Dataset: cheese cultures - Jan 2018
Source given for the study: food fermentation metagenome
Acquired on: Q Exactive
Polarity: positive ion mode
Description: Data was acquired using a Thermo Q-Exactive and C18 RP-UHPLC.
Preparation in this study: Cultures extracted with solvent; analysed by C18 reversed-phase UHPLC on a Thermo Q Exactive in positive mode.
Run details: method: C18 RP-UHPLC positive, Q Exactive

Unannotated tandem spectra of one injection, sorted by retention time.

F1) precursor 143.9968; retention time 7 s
intense, > 33 %: m/z 84.960, 120.024, 122.019
moderate, 8–33 %: m/z 97.008, 102.970
faint, ≤ 8 %: m/z 78.997, 88.023, 102.013, 120.981, 121.966

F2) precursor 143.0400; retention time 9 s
intense, > 33 %: m/z 84.960, 120.024
moderate, 8–33 %: m/z 79.018, 88.023, 97.008, 102.970
faint, ≤ 8 %: m/z 72.937, 78.997, 102.013, 120.981

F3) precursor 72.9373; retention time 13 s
intense, > 33 %: m/z 55.055, 72.937
moderate, 8–33 %: m/z 55.935, 57.058
faint, ≤ 8 %: m/z 56.058

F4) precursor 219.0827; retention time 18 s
intense, > 33 %: m/z 159.051, 177.061, 219.083
moderate, 8–33 %: m/z 62.982
faint, ≤ 8 %: m/z 86.993, 149.012, 175.119, 178.059, 201.072, 202.056

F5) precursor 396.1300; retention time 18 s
intense, > 33 %: m/z 200.041
moderate, 8–33 %: m/z 178.058, 219.083
faint, ≤ 8 %: m/z 261.776, 280.803

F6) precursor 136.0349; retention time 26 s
intense, > 33 %: m/z 91.054, 113.019, 122.019
moderate, 8–33 %: m/z 76.933, 90.948, 99.003, 117.959, 119.049, 136.035
faint, ≤ 8 %: m/z 97.008

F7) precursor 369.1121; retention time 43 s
intense, > 33 %: m/z 222.044, 240.054, 369.112
moderate, 8–33 %: m/z 56.965, 176.039, 178.054, 204.033
faint, ≤ 8 %: m/z 183.033, 223.048, 351.102

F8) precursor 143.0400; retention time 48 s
intense, > 33 %: m/z 79.018, 84.960, 120.024
moderate, 8–33 %: m/z 70.013, 88.023, 97.008, 102.970
faint, ≤ 8 %: m/z 78.997, 102.013, 120.981

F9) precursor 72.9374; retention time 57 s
intense, > 33 %: m/z 55.055, 72.937
moderate, 8–33 %: m/z 55.935, 57.058
faint, ≤ 8 %: m/z 53.039, 56.050, 56.058

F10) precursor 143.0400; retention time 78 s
intense, > 33 %: m/z 84.960, 120.024
moderate, 8–33 %: m/z 79.018, 97.008, 102.013, 102.970
faint, ≤ 8 %: m/z 72.937, 78.997, 88.023, 120.981

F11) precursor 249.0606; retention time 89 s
intense, > 33 %: m/z 249.061
moderate, 8–33 %: m/z 84.960, 192.911, 210.921
faint, ≤ 8 %: m/z 174.900, 220.906, 224.927, 226.923, 226.954, 238.915

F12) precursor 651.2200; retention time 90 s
intense, > 33 %: m/z 261.055, 447.134
moderate, 8–33 %: m/z 243.045, 262.057, 279.065
faint, ≤ 8 %: m/z 50.079, 68.972, 73.877, 315.737, 430.106
